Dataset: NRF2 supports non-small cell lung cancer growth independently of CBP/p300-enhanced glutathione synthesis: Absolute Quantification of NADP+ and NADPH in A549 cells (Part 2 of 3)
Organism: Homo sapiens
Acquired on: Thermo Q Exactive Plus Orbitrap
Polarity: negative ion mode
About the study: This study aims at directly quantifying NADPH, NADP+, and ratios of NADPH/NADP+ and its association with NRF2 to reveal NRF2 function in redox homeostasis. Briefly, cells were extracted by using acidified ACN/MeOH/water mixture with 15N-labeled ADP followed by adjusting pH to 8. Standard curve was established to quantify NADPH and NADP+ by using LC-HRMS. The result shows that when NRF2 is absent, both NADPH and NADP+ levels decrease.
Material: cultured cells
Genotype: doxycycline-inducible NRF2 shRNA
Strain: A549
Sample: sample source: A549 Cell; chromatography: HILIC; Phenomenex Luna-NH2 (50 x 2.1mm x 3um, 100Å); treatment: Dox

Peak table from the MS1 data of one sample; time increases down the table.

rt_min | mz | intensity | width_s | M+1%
3.64 | 360.977 | 1.3e5 | 12 | -
3.64 | 364.961 | 6.7e4 | 15 | -
3.64 | 84.951 | 8.0e5 | 1 | -
3.64 | 96.976 | 1.9e5 | 2 | -
3.65 | 160.977 | 1.1e5 | 44 | -
3.65 | 114.934 | 1.7e5 | 3 | -
3.66 | 142.021 | 1.7e6 | 4 | -
3.66 | 89.025 | 3.0e5 | 8 | -
3.66 | 357.062 | 6.9e4 | 6 | 20
3.66 | 155.947 | 1.6e6 | 2 | -
3.66 | 173.958 | 1.1e6 | 7 | -
3.66 | 175.043 | 8.8e5 | 4 | -
3.66 | 156.991 | 5.0e5 | 2 | -
3.67 | 99.926 | 1.8e6 | 2 | -
3.67 | 117.929 | 6.4e5 | 2 | -
3.67 | 179.035 | 9.6e4 | 4 | -
3.67 | 216.983 | 6.7e4 | 9 | -
3.68 | 141.026 | 9.6e4 | 11 | -
3.68 | 100.926 | 3.6e5 | 2 | -
3.69 | 94.981 | 1.1e6 | 4 | -
3.69 | 273.883 | 1.1e6 | 4 | 6
3.69 | 350.861 | 7.6e5 | 4 | 25
3.69 | 274.881 | 4.7e5 | 4 | -
3.69 | 159.893 | 3.2e5 | 4 | -
3.69 | 174.901 | 1.5e5 | 4 | -
3.69 | 366.994 | 7.2e4 | 65 | -
3.70 | 192.912 | 1.2e6 | 4 | -
3.70 | 196.904 | 1.0e6 | 4 | -
3.70 | 177.903 | 7.2e5 | 3 | -
3.70 | 141.012 | 2.9e5 | 15 | -
3.70 | 158.939 | 2.4e5 | 4 | -
3.70 | 96.960 | 1.5e5 | 9 | -
3.70 | 134.895 | 1.0e5 | 4 | -
3.70 | 178.893 | 8.4e4 | 4 | -
3.70 | 290.894 | 7.0e4 | 5 | 29
3.70 | 117.929 | 1.3e6 | 3 | 7
3.70 | 114.934 | 5.6e5 | 4 | -
3.70 | 177.896 | 3.8e5 | 4 | 7
3.70 | 270.889 | 2.7e5 | 4 | -
3.70 | 97.932 | 1.8e5 | 4 | -
3.70 | 101.925 | 1.2e5 | 4 | -
3.70 | 428.838 | 9.2e4 | 3 | 41
3.70 | 193.911 | 7.3e4 | 4 | -
3.71 | 100.926 | 3.7e5 | 2 | 7
3.71 | 178.903 | 9.3e4 | 5 | -
3.71 | 275.880 | 8.4e4 | 4 | -
3.71 | 142.021 | 1.6e6 | 1 | -
3.71 | 89.025 | 2.7e5 | 112 | -
3.72 | 73.030 | 4.3e5 | 3 | -
3.72 | 93.035 | 1.3e5 | 16 | -
3.72 | 247.057 | 1.1e5 | 3 | -
3.72 | 82.954 | 1.4e6 | 2 | -
3.72 | 84.951 | 5.2e5 | 1 | -
3.72 | 96.976 | 2.0e5 | 7 | -
3.73 | 99.007 | 2.2e5 | 11 | -
3.73 | 175.043 | 9.1e5 | 4 | -
3.73 | 156.991 | 4.7e5 | 21 | 6
3.73 | 93.035 | 1.5e5 | 7 | 10
3.74 | 142.020 | 1.7e6 | 3 | -
3.74 | 181.015 | 5.1e5 | 13 | 10
3.76 | 195.030 | 1.7e5 | 9 | 12
3.76 | 172.952 | 6.9e4 | 2 | -
3.77 | 136.937 | 1.7e5 | 98 | -
3.77 | 155.947 | 1.7e6 | 5 | -
3.77 | 82.954 | 1.1e6 | 8 | -
3.77 | 175.043 | 8.7e5 | 1 | -
3.78 | 61.988 | 1.2e6 | 3 | -
3.79 | 155.947 | 1.7e6 | 2 | -
3.80 | 61.989 | 1.2e6 | 2 | -
3.80 | 61.018 | 1.9e6 | 2 | -
3.81 | 154.941 | 1.2e5 | 6 | -
3.81 | 61.989 | 1.3e6 | 53 | -
3.81 | 156.944 | 1.2e6 | 18 | -
3.81 | 76.970 | 3.3e5 | 3 | -
3.81 | 84.951 | 3.2e5 | 3 | -
3.81 | 141.012 | 3.1e5 | 20 | -
3.83 | 285.073 | 1.5e6 | 3 | 12
3.83 | 325.066 | 4.4e5 | 3 | 13
3.83 | 128.036 | 1.1e5 | 3 | -
3.83 | 96.009 | 1.0e5 | 2 | -
3.83 | 401.052 | 7.9e4 | 3 | -
3.84 | 175.043 | 9.7e5 | 4 | -
3.84 | 73.030 | 4.3e5 | 7 | -
3.84 | 60.017 | 2.0e6 | 1 | -
3.84 | 96.960 | 1.2e5 | 45 | -
3.85 | 132.982 | 3.7e5 | 4 | -
3.88 | 94.981 | 1.2e6 | 8 | -
3.88 | 76.970 | 3.5e5 | 3 | -
3.88 | 99.007 | 2.4e5 | 10 | -
3.88 | 111.009 | 1.7e5 | 1 | -
3.88 | 172.951 | 8.4e4 | 10 | -
3.89 | 172.950 | 8.4e4 | 18 | -
3.90 | 132.982 | 3.7e5 | 3 | -
3.91 | 94.981 | 1.1e6 | 2 | -
3.91 | 82.954 | 8.3e5 | 3 | -
3.91 | 84.951 | 2.7e5 | 3 | -
3.91 | 111.009 | 4.1e5 | 2 | 6
3.91 | 288.988 | 2.8e5 | 3 | 9
3.91 | 213.002 | 1.6e5 | 3 | -
3.91 | 273.023 | 1.1e5 | 3 | -
3.91 | 184.977 | 1.1e5 | 3 | -
3.91 | 310.970 | 1.0e5 | 3 | -
3.92 | 295.005 | 1.1e5 | 3 | -
3.92 | 172.952 | 8.4e4 | 3 | -
3.92 | 73.030 | 4.1e5 | 6 | -
3.92 | 275.018 | 1.0e5 | 3 | -
3.93 | 76.970 | 3.3e5 | 2 | -
3.94 | 60.017 | 2.0e6 | 4 | 3
3.94 | 94.981 | 1.1e6 | 6 | -
3.94 | 155.947 | 1.8e6 | 8 | -
3.95 | 82.954 | 7.7e5 | 3 | -
3.95 | 116.929 | 3.9e5 | 4 | -
3.95 | 172.966 | 8.7e4 | 34 | -
3.95 | 189.041 | 8.7e4 | 5 | -
3.95 | 73.030 | 4.0e5 | 3 | -
3.96 | 142.020 | 1.6e6 | 7 | -
3.96 | 248.973 | 1.1e6 | 61 | 3
3.96 | 175.043 | 1.0e6 | 3 | -
3.96 | 132.982 | 3.7e5 | 6 | -
3.97 | 156.944 | 1.2e6 | 10 | -
3.98 | 60.017 | 1.6e6 | 1 | 4
3.98 | 141.012 | 2.8e5 | 5 | -
3.98 | 154.941 | 1.4e5 | 7 | -
3.99 | 78.959 | 1.4e6 | 1 | -
4.00 | 175.043 | 9.3e5 | 4 | -
4.01 | 76.970 | 3.0e5 | 2 | -
4.02 | 155.947 | 1.6e6 | 2 | -
4.02 | 94.981 | 1.1e6 | 2 | -
4.02 | 116.929 | 3.3e5 | 3 | -
4.03 | 82.954 | 6.6e5 | 4 | -
4.03 | 84.951 | 2.1e5 | 2 | -
4.03 | 191.020 | 6.4e5 | 3 | -
4.03 | 73.030 | 4.3e5 | 7 | -
4.04 | 172.951 | 8.4e4 | 7 | -
4.06 | 95.981 | 8.3e4 | 358 | -
4.07 | 60.017 | 1.9e6 | 3 | -
4.07 | 155.947 | 1.8e6 | 8 | -
4.07 | 94.981 | 1.1e6 | 3 | -
4.07 | 175.043 | 9.5e5 | 2 | -
4.07 | 99.007 | 2.1e5 | 2 | -
4.07 | 116.929 | 3.4e5 | 2 | -
4.07 | 76.970 | 3.3e5 | 3 | -
4.08 | 184.986 | 4.8e5 | 3 | 4
4.08 | 156.991 | 4.2e5 | 7 | -
4.08 | 132.982 | 3.7e5 | 12 | -
4.08 | 84.951 | 2.7e5 | 2 | -
4.08 | 117.020 | 1.4e5 | 5 | -
4.08 | 206.968 | 8.2e4 | 3 | -
4.09 | 579.028 | 6.5e5 | 3 | 18
4.09 | 402.995 | 1.3e5 | 3 | 9
4.09 | 601.010 | 1.1e5 | 3 | 18
4.09 | 289.010 | 2.9e5 | 3 | 8
4.09 | 300.001 | 1.2e5 | 3 | 22
4.09 | 172.951 | 1.0e5 | 19 | -
4.11 | 172.968 | 6.8e4 | 3 | -
4.11 | 82.954 | 6.0e5 | 4 | -
4.12 | 76.970 | 3.1e5 | 2 | -
4.12 | 73.030 | 3.9e5 | 2 | -
4.13 | 60.017 | 1.8e6 | 1 | -
4.13 | 156.944 | 1.2e6 | 5 | -
4.14 | 60.017 | 1.9e6 | 1 | 3
4.14 | 96.970 | 1.0e6 | 3 | -
4.14 | 129.020 | 9.1e5 | 2 | 5
4.14 | 168.991 | 2.0e5 | 3 | -
4.15 | 173.958 | 1.4e6 | 103 | -
4.15 | 94.981 | 1.2e6 | 5 | -
4.15 | 85.030 | 5.6e5 | 2 | 4
4.15 | 83.025 | 2.3e5 | 28 | -
4.15 | 111.009 | 1.7e5 | 3 | -
4.15 | 276.932 | 1.3e5 | 186 | -
4.15 | 136.992 | 7.8e4 | 76 | -
4.16 | 76.970 | 3.4e5 | 2 | -
4.17 | 96.970 | 9.7e5 | 7 | -
4.17 | 73.030 | 4.0e5 | 3 | -
4.17 | 60.017 | 1.7e6 | 2 | 5
4.18 | 155.947 | 1.8e6 | 2 | -
4.18 | 292.892 | 8.3e5 | 448 | -
4.18 | 60.017 | 1.9e6 | 2 | -
4.19 | 370.869 | 2.5e5 | 275 | -
4.19 | 312.899 | 7.2e4 | 135 | -
4.20 | 60.017 | 1.8e6 | 1 | -
4.21 | 142.020 | 1.5e6 | 3 | -
4.22 | 155.947 | 1.7e6 | 2 | -
4.23 | 132.982 | 3.6e5 | 9 | -
4.24 | 141.012 | 2.7e5 | 9 | -
4.24 | 78.959 | 9.0e5 | 2 | -
4.24 | 82.954 | 5.0e5 | 5 | -
4.25 | 76.970 | 3.2e5 | 6 | -
4.25 | 60.017 | 1.9e6 | 2 | 4
4.25 | 142.020 | 1.5e6 | 4 | -
4.27 | 73.030 | 4.2e5 | 6 | -
4.27 | 99.007 | 2.0e5 | 1 | -
4.29 | 60.017 | 1.8e6 | 3 | -
4.29 | 82.954 | 5.2e5 | 4 | -
4.29 | 155.947 | 2.0e6 | 3 | -
4.29 | 78.959 | 9.6e5 | 3 | -
4.29 | 96.970 | 7.7e5 | 4 | -
4.29 | 116.929 | 2.6e5 | 8 | -
4.30 | 94.981 | 1.1e6 | 4 | -
4.30 | 166.975 | 1.1e5 | 3 | -
